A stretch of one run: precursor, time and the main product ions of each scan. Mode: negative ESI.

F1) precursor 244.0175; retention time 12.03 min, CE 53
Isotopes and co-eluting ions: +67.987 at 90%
186.196 26
112.128 23
108.044 100
91.991 56
77.029 63
75.013 33
68.996 24

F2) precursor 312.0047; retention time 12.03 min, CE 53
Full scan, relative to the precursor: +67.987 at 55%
309.318 46
134.049 54
108.043 81
77.029 100

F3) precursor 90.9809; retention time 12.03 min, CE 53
77.991 99
75.108 100
52.957 96

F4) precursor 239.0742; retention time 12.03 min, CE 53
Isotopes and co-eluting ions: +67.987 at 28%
239.075 33
108.043 100
91.991 21
85.898 23
77.029 95
75.013 35

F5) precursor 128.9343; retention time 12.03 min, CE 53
94.696 27
84.944 100
67.173 23
64.082 25
62.808 23
57.293 26
52.435 23

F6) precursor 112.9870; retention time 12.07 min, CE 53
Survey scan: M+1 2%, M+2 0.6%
112.987 4
68.996 100

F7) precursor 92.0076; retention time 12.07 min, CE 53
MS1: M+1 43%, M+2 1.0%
85.835 100
77.672 90
54.690 94
51.761 82
51.702 75

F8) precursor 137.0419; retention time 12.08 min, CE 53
137.042 42
123.107 5
119.019 23
92.048 100
91.991 8
74.024 23

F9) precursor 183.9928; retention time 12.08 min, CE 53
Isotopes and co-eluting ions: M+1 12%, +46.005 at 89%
113.990 32
112.987 20
91.992 22
69.999 70
68.996 100

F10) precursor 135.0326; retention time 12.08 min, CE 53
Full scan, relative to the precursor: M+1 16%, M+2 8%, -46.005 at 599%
135.033 77
98.933 22
92.026 100
91.994 41
91.988 24
89.025 30
66.010 17
65.015 50

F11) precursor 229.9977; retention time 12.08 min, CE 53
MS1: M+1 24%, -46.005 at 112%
113.990 13
112.987 15
107.106 10
94.972 12
91.991 12
69.999 26
68.996 100
62.894 8

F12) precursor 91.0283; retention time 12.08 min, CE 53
87.751 100
72.740 93
50.881 88

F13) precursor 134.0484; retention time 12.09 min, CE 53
134.049 100
107.038 53
94.011 24
69.055 24
53.946 21
51.998 23

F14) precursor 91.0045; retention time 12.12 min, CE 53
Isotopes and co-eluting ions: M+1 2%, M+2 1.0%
77.402 88
74.532 92
74.278 80
73.480 92
68.737 88
64.949 100

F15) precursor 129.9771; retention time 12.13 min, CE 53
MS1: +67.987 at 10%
91.993 2
61.988 100

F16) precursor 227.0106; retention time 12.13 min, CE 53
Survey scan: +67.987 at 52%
159.024 50
91.990 24
74.024 100
72.028 12
63.924 13

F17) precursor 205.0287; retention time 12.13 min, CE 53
137.042 88
92.048 100
91.993 33
57.892 19

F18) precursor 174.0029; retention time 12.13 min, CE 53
155.948 14
91.992 20
82.941 8
61.988 100
58.015 7

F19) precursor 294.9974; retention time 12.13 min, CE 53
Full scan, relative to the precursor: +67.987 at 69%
159.024 78
148.036 20
137.073 21
91.993 45
91.988 40
83.063 17
74.024 100

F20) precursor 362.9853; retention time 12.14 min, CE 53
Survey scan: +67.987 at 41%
350.216 36
195.064 42
159.024 54
117.992 40
96.080 40
91.993 44
74.024 100

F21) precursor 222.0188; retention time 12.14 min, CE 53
177.429 82
137.043 100
120.497 62
61.988 90
61.956 66
52.412 57

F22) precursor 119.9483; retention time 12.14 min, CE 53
114.552 14
77.839 14
72.980 15
67.355 16
61.988 100
54.443 12

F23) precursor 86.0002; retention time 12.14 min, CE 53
74.645 100

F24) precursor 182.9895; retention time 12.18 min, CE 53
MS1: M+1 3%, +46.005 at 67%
112.987 24
68.996 100

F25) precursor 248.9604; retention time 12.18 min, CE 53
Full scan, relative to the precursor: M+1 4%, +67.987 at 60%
243.284 55
201.105 49
112.987 65
96.926 43
91.990 100
56.918 38

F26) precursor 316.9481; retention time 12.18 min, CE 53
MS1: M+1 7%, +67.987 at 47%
112.987 90
93.920 86
67.948 89
66.777 100

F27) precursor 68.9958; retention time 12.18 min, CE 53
55.184 96
55.112 100

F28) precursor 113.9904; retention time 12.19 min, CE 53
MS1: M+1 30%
111.955 36
91.991 100
77.891 28
69.999 28

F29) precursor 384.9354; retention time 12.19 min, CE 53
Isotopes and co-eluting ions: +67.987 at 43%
339.275 93
228.191 100
195.234 96
126.043 87
67.072 79

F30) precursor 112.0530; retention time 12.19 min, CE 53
112.053 100
81.487 26
80.846 25
50.977 26
50.722 29

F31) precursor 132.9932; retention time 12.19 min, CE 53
129.515 37
68.996 100
67.972 22
57.457 19
54.758 20
51.485 23

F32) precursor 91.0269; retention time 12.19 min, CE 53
65.496 100

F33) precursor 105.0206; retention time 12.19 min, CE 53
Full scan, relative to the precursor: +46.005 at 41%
91.990 12
87.930 12
87.068 11
59.060 10
59.014 100

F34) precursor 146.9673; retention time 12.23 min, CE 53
61.988 100

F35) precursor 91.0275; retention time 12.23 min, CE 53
80.219 85
72.204 75
66.042 100
53.799 95

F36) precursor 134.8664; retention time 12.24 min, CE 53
134.867 100
92.026 61
89.025 16
82.074 12
66.010 15
65.015 32
59.904 11

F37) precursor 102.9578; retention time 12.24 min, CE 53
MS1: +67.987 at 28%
83.782 88
81.575 100
70.126 86
66.300 100
50.143 89

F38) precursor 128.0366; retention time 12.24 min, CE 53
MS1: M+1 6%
91.993 49
84.944 100
66.950 42
65.099 36
59.896 36
50.040 31

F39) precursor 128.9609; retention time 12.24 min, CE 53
115.758 41
84.944 100

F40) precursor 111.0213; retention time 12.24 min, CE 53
111.021 100
104.028 73
78.960 63
59.039 61

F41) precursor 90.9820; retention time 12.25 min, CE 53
73.867 100
58.569 93

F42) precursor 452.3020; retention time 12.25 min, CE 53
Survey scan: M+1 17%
449.129 47
268.949 41
244.206 39
167.958 41
91.988 100

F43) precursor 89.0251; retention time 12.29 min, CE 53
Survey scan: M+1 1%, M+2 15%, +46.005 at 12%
89.025 100
84.134 4
71.408 3
71.014 4
68.232 3

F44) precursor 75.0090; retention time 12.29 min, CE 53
75.009 100
54.088 18
51.616 17

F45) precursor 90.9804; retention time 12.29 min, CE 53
81.706 100
76.294 79
62.874 68
55.789 67

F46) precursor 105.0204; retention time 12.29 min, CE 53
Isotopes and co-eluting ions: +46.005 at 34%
96.390 23
96.384 25
75.292 19
71.199 20
65.367 19
59.014 100

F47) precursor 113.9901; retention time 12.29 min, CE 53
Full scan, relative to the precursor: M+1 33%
91.988 100
91.328 77
88.779 85
67.783 80
65.253 78
64.348 87
54.351 82

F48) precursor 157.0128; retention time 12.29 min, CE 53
138.250 48
91.992 100
89.025 63
78.717 41
69.061 43

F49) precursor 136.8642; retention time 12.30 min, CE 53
136.864 24
119.019 24
92.048 100
74.024 17

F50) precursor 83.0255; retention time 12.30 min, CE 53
83.026 100
81.434 31
72.668 30
70.442 35
67.069 30
62.251 28

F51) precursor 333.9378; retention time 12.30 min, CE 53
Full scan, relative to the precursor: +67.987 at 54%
219.766 23
91.992 50
61.988 100
51.056 17

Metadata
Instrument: Thermo Q Exactive Orbitrap
Sample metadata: run type: blank
Dataset: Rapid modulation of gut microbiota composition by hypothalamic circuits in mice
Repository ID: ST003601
